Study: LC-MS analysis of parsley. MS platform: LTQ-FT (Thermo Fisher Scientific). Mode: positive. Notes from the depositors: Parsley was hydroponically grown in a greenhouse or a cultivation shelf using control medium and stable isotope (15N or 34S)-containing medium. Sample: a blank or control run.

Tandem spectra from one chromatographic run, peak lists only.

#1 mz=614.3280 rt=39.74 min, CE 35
dominant: m/z 595.5891 596.4415
major: m/z 486.1498 552.6144 597.3365
minor: m/z 243.2587 345.1688 395.2153 449.4313 454.2521 464.0780 496.2405 522.5286 558.2465 568.3560 572.9869 589.2952 592.8420

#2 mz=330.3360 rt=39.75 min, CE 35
dominant: m/z 312.3857
trace: m/z 102.0641 106.0280 286.2684 289.1198 313.3844

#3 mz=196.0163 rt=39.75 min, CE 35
dominant: m/z 137.9986 154.9297
minor: m/z 139.0688 150.9749 152.0772 177.1105 178.0735
trace: m/z 109.8893 166.0903 168.0370 172.8520 180.1272

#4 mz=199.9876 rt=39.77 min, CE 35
dominant: m/z 158.8896

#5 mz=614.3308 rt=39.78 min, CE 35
dominant: m/z 418.4743 572.7593 577.9468 595.2999 601.1004 605.7855
major: m/z 329.1043 487.0481 503.8928 560.6889 568.2857 569.1713 596.3123 597.4908
minor: m/z 382.1711 461.3423 516.3491 550.6183

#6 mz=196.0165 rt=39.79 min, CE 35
dominant: m/z 137.9982 154.9034
minor: m/z 138.9988 151.0285 151.9260 172.9267 177.1309 178.1592
trace: m/z 88.9650 110.0870 122.0239 124.0477 134.1685 148.9670 150.0411 163.0607 168.0830 179.1167

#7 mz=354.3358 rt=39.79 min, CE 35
dominant: m/z 336.2689
minor: m/z 130.9821 226.2749 284.9409 294.2435 308.3769 310.3608 312.3246 313.2129 318.3264 321.8027 327.1847 337.2778
trace: m/z 146.1192 206.1938 267.1536 309.2322 345.2920

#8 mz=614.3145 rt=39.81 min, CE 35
dominant: m/z 596.0907
minor: m/z 178.0482 300.0777 311.3390 322.8082 472.2800 486.2842 510.4845 555.9474 569.8551 576.4273 579.4512 590.3604 596.9406 611.1401
trace: m/z 414.3054 464.5499 599.6596

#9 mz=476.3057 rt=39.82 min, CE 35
dominant: m/z 459.2841
trace: m/z 265.1027 434.8810 457.8437 467.1933 467.8332

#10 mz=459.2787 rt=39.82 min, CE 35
dominant: m/z 309.2617 441.2500
major: m/z 133.0829 177.1013 371.3452
minor: m/z 221.1725 223.0227 264.7182 267.2107 283.1353 321.3408 327.2239 353.1986 363.0666 413.2139 414.1271 415.0995 415.7037

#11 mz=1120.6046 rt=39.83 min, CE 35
dominant: m/z 890.0447 990.0984
major: m/z 736.2482 799.6326 878.3206 1054.7566
minor: m/z 1084.8452

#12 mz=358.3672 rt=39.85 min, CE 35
dominant: m/z 106.0996 315.3846
major: m/z 102.1250 286.2924 295.3253 316.8792
minor: m/z 172.2183 241.1791 268.1382 269.1679 270.2505 283.0175 297.3594 334.8594
trace: m/z 107.1005 275.1705 283.6917 342.4232

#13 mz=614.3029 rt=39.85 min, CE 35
dominant: m/z 568.0179 570.0809 578.0971 596.2607
major: m/z 284.9388 293.2517 358.4439 452.3008 515.4844 533.4649 569.0692 595.4928 597.5775 604.9216
minor: m/z 301.3019 316.1779 437.7160 469.3255

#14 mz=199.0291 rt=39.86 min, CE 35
dominant: m/z 157.9894
major: m/z 97.0162
minor: m/z 66.9866 69.0660 72.0486 78.9829 81.0678 82.9613 93.0645 95.0358 107.0252 111.0864 114.0532 121.0107 128.0606 163.1701 181.1052
trace: m/z 86.0406

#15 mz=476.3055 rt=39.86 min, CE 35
dominant: m/z 459.3142
trace: m/z 457.4516

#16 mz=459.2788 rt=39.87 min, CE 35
dominant: m/z 177.0315 221.1481 309.3772 371.4227 441.4535
major: m/z 133.0090 265.2721 415.2404 417.8678 440.8431
minor: m/z 175.0347 223.2142 327.2863 405.2332 413.1539 413.8387 423.1739 435.1830

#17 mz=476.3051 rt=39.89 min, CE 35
dominant: m/z 459.2655
trace: m/z 441.2863 458.2640 464.8108

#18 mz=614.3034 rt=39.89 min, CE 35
dominant: m/z 593.9574 595.6629
major: m/z 290.9999 437.4771 462.9968 498.2742 509.4542 521.4224 559.7872 573.1035 579.0375 589.6771 597.3483
minor: m/z 304.2780 425.9565 465.9005 569.0267 578.3797

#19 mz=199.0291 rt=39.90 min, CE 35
dominant: m/z 157.9534
major: m/z 83.0624 97.0847
minor: m/z 69.0203 81.0376 93.0489 94.9520 100.0484 107.0779 111.0968 114.0714 121.1097 128.1413 181.0697
trace: m/z 67.0074 79.0092 86.0706 125.0519

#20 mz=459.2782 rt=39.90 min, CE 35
dominant: m/z 309.3512 415.2882 440.7141 441.4213
major: m/z 133.0305 176.9577 220.9821 265.0595 283.1465 371.2531 417.9003 419.9428
minor: m/z 353.2664 354.8286 395.4767 423.3362 436.3978 442.2711

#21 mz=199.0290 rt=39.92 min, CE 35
dominant: m/z 157.9027
major: m/z 82.9972 97.0077
minor: m/z 69.0302 81.0216 86.0427 93.0440 94.9111 100.1192 107.0491 111.0609 114.1019 121.0252 163.1635 181.0736
trace: m/z 67.0192 72.0227 139.0722

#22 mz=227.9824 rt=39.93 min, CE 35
dominant: m/z 186.8631
trace: m/z 185.2099 210.1287

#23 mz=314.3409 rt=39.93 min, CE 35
dominant: m/z 273.0395 297.1397
major: m/z 156.1953 167.1284 244.8262 250.9617 273.9147 291.9769 303.1899
minor: m/z 113.8918 153.8670 198.0987 202.0164 214.1270 241.1755 242.1197 271.9353 290.7251

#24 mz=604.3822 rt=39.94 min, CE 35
dominant: m/z 206.9905 263.0942 474.9626 531.1196 585.9168
minor: m/z 177.0922 219.1830 453.0319 465.0840 483.1777 507.9747 525.9100 529.6857 540.2900 558.7870 559.4864 566.3018 587.2632

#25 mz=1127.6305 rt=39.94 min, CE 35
dominant: m/z 1001.5974

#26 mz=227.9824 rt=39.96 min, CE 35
dominant: m/z 186.8949
trace: m/z 200.1152 204.8675 210.0255

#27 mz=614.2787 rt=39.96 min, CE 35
dominant: m/z 396.0820 539.7105 569.6048 596.5980
major: m/z 232.7651 291.3287 416.2490 423.6821 570.9368 571.5726 578.0613 589.2200 595.9650 597.4420 605.3976
minor: m/z 505.1316 576.0970 590.9336

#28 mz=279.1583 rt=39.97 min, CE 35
dominant: m/z 204.9451
major: m/z 148.9992
minor: m/z 167.0125 261.2148
trace: m/z 201.0783

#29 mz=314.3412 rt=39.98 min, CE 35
dominant: m/z 286.3349 296.3342
minor: m/z 273.1997
trace: m/z 268.1277 270.9767

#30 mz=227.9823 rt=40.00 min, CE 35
dominant: m/z 186.8894
minor: m/z 210.0164
trace: m/z 172.0938 200.0671

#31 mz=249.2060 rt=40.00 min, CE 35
dominant: m/z 172.9700
major: m/z 115.0019 231.0896
minor: m/z 100.9353 116.9224 175.1158 192.9970 202.9881 208.0632 221.1723
trace: m/z 123.0445 191.0885 204.9575

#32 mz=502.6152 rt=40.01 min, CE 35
dominant: m/z 484.8553 485.5367
major: m/z 187.1132 385.4198 407.4537 494.5097
minor: m/z 254.0282 284.1826 286.1468 418.3204 421.9721 429.0150 446.3145 457.9137 461.0172 480.1720 483.2317 492.9060

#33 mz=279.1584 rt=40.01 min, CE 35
dominant: m/z 204.7991
major: m/z 148.9394
minor: m/z 166.9718 237.7444 261.2740
trace: m/z 201.1839 215.1084 218.8860 226.1100 235.1098 243.2727 251.1263

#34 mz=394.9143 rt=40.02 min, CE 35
dominant: m/z 377.3051
major: m/z 293.3328 352.1791 353.8433 366.3663 376.1944
minor: m/z 149.0538 176.8848 199.0379 229.1184 231.2466 283.2408 286.2538 313.2018 323.3905 349.0714 367.3823 385.9317

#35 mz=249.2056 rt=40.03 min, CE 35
dominant: m/z 173.0720
major: m/z 114.9635
minor: m/z 117.0733 174.9286 193.0779 231.1484
trace: m/z 202.9809 207.1868 208.0877

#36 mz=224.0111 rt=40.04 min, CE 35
dominant: m/z 182.8457
minor: m/z 152.0037 153.0873 166.8168 195.2124 205.0695 206.0213 207.1913 208.0586
trace: m/z 126.0311 136.9536 138.8836 163.0116 178.0836 180.0498 193.2429 196.0051 208.9858

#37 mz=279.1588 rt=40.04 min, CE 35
dominant: m/z 204.8205
major: m/z 148.9243
minor: m/z 166.9944 237.7675 261.1334
trace: m/z 201.0398 223.1473 236.1888 251.2348

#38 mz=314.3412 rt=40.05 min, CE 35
dominant: m/z 286.3497 296.3419
minor: m/z 272.9542
trace: m/z 254.1804 255.0408 267.9968 278.2848 297.0554 299.0098

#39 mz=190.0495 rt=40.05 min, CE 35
dominant: m/z 148.9299
major: m/z 172.0308
trace: m/z 144.0710 162.1494 166.8422 173.1033

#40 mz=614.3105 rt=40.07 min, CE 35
dominant: m/z 596.1179
major: m/z 481.3318 517.8552 570.9779
minor: m/z 203.0221 265.0512 288.3580 308.7342 330.9642 374.2438 483.4440 484.2334 568.0486 578.8111 590.6780 593.0279 596.9243 598.1900

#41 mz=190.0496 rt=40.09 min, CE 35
dominant: m/z 148.9335
major: m/z 172.0150
trace: m/z 128.0832 146.8790 162.1266 166.7966 173.0476 190.0493

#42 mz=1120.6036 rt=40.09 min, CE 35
dominant: m/z 870.3326 990.4806 1032.1479 1102.5280 1118.7284
major: m/z 666.0771 1066.4554 1104.9475
minor: m/z 327.1328

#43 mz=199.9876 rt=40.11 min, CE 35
dominant: m/z 158.9082

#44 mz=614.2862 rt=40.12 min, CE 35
dominant: m/z 590.9366 596.2507
major: m/z 463.7474 505.5160 597.5617
minor: m/z 175.0828 361.2798 373.3318 482.4092 551.7748 554.6227 560.6782 569.6505 571.4855 575.7614 577.7729 583.5234 591.9008

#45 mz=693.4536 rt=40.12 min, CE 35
dominant: m/z 530.3648 673.3297 674.2847
major: m/z 559.4521 561.9719 657.5007 671.8732 676.1547
minor: m/z 290.9270 365.2042 411.1286 456.0640 473.5203 558.2715 591.7155 599.1069 664.4438 677.5300

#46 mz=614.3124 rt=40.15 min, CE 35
dominant: m/z 596.0159
major: m/z 596.9644
minor: m/z 219.9851 222.1620 243.1924 271.1725 280.3175 444.1737 463.3557 490.4768 567.5757 568.7507 571.0464 572.8842 583.8110 587.6941 589.0218 611.9073

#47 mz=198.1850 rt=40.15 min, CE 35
dominant: m/z 83.0683 96.9374 157.0533
major: m/z 68.9851 81.0529 92.9646 95.0463 107.0554 114.0742 121.0269 125.0837 180.0358
minor: m/z 72.0395 79.0530 86.0282 104.9764 105.9979 109.1086

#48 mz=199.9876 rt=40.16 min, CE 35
dominant: m/z 158.8977

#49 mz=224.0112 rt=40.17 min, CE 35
dominant: m/z 182.8681
major: m/z 152.0435
minor: m/z 153.0766 179.9919 181.0643 200.7650 204.9661 206.1626 207.0779 208.0191
trace: m/z 137.9243 145.0679 167.0668 178.1759 187.0674 209.9842

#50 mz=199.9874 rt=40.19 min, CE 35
dominant: m/z 158.9420

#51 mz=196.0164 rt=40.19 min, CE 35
dominant: m/z 138.0067 154.9693
minor: m/z 139.1007 176.9538 178.0991
trace: m/z 110.0806 112.8439 124.1034 149.9927 151.1172 151.9941 163.0322 168.1838 179.2171 180.2048 184.1669

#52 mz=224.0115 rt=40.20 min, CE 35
dominant: m/z 182.8932
major: m/z 207.1386
minor: m/z 152.0168 153.1095 200.8616 206.0678 208.1783
trace: m/z 165.1523 181.1887 196.2034 205.2471 209.0067 210.0436

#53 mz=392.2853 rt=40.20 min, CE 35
dominant: m/z 148.9627 374.1877
major: m/z 150.0468 166.9350 346.1349 347.2490 375.1601
minor: m/z 311.1290 329.1510 330.1742 332.3061 334.9270 338.9999 348.3336 356.3910 363.0712 364.3173 378.6601

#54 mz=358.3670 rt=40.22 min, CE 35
dominant: m/z 340.3997
trace: m/z 102.0912 106.0250

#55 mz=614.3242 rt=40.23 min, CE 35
dominant: m/z 595.8837 597.2758 599.8919
major: m/z 390.0306 555.9811 576.5983 596.5598 603.0587
minor: m/z 319.2401 484.2996 508.5150 529.9343 540.8899 567.7808 570.8792 573.5378 588.7180 606.6498

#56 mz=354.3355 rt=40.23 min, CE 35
dominant: m/z 336.2969
minor: m/z 267.1188 278.9875 308.9833 309.8699 312.1713 313.0124 337.2570
trace: m/z 131.1651 260.0344 266.0396 275.3057 297.3445 307.8246 314.0312 318.0268 335.3660 338.2145

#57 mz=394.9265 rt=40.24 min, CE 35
dominant: m/z 376.3627
major: m/z 377.2708
minor: m/z 187.0301 240.2200 264.9069 268.1624 283.1819 296.2866 297.8976 331.2663 338.9771 351.9550 356.3468 357.1083 367.2559 372.1416 373.0086 374.1134

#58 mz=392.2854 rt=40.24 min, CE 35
dominant: m/z 148.9988 280.0187 374.7842
major: m/z 150.0207 167.9042 261.2695 278.7095 373.9728
minor: m/z 166.9567 288.3326 298.1494 311.2266 329.3664 347.9072 351.1326 363.9580 369.0990 378.0873

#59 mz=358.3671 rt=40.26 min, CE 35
dominant: m/z 340.3755
trace: m/z 106.0430 312.3710 314.3538

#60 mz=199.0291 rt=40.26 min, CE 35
dominant: m/z 157.9897
minor: m/z 69.0369 81.0485 83.0827 93.0568 95.0639 97.0427 100.0204 106.9292 111.0045 114.0972 121.0938 125.0882 181.1825
trace: m/z 72.0957 86.0783 128.0720 163.0767

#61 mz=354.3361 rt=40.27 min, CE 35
dominant: m/z 336.2829
major: m/z 312.8502 337.2119
minor: m/z 308.2037 310.1328 313.8162 324.8221 338.9570
trace: m/z 116.0955 267.2367 284.8374 293.2577 311.3663 319.9834 327.0121 330.1154 330.7487

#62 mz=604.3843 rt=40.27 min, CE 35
dominant: m/z 207.1005 263.0978 475.0137 530.9020
major: m/z 177.1472 415.3784 585.9866 592.5884
minor: m/z 433.9496 439.2326 489.7371 491.2088 549.0308 561.0087 563.8876 567.9496 575.6724 587.6501

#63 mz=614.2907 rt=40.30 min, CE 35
dominant: m/z 596.6244 604.8273
major: m/z 265.3099 350.3813 552.6814 567.7715 569.4297 573.9411 597.5052 609.2301
minor: m/z 198.8501 335.1736 511.1223 539.4974 546.9753 571.3655 595.2508 599.0424

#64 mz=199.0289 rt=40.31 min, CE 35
dominant: m/z 157.9047
major: m/z 82.9792 97.0141
minor: m/z 69.0218 72.0467 80.9409 93.0715 94.9111 100.0370 107.0602 111.1149 114.0575 121.0267 125.1122 128.1236 181.0230
trace: m/z 86.0277 180.2317

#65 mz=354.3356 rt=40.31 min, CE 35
dominant: m/z 336.2864
major: m/z 312.9651
minor: m/z 177.1633 188.2061 267.1337 294.6955 306.7692 308.3403 312.1981 327.3588 337.0981
trace: m/z 102.0604 161.0847 162.0783 173.0815 180.9369 266.1718 297.3196

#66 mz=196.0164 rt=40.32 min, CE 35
dominant: m/z 138.0846 154.9531
minor: m/z 110.1212 139.0197 151.1534 152.0101 178.1714 184.2021
trace: m/z 124.0383 133.0334 136.0535 153.0829 166.9053 180.1223

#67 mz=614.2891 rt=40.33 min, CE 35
dominant: m/z 596.0781
major: m/z 470.2493 508.3986 572.4794 583.6756 597.5894
minor: m/z 227.2753 315.7592 347.1138 403.7707 463.0760 492.1470 544.0692 545.9247 549.6850 567.8808 590.6371 596.8986

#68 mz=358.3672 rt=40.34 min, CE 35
dominant: m/z 106.0736 296.3335 342.3819
major: m/z 102.0120 317.8112
minor: m/z 107.0178 165.1152 281.1178 283.2245 287.2940 322.9851 331.1695 334.9137 344.1662 349.8781
trace: m/z 146.9262 255.1421 259.1599

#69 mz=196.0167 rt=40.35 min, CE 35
dominant: m/z 138.0141 154.9048
minor: m/z 88.9468 139.1070 151.1270 151.9592 177.0856 178.0724
trace: m/z 107.0742 110.0513 123.9334 149.1086 150.1540 153.0505 162.9115 167.0868 168.0742 184.1892

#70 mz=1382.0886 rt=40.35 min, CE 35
dominant: m/z 1353.5410

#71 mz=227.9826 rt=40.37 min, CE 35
dominant: m/z 186.8653
minor: m/z 210.1286
trace: m/z 182.2215 209.1368

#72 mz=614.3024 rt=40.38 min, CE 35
dominant: m/z 596.1852
major: m/z 389.2585 511.5275 519.7643 535.7359 538.1147 567.8132
minor: m/z 177.2136 221.1439 271.9881 463.0897 541.5263 569.8615 572.1677 573.3179 577.8441 585.1042 597.2536

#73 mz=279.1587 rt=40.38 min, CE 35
dominant: m/z 204.8844
major: m/z 148.9163
minor: m/z 167.0163 238.0070 261.1612
trace: m/z 181.0849 233.0631 237.1266 251.1995

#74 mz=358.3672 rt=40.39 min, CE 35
dominant: m/z 340.3929
major: m/z 341.3838
trace: m/z 102.0595 106.0641
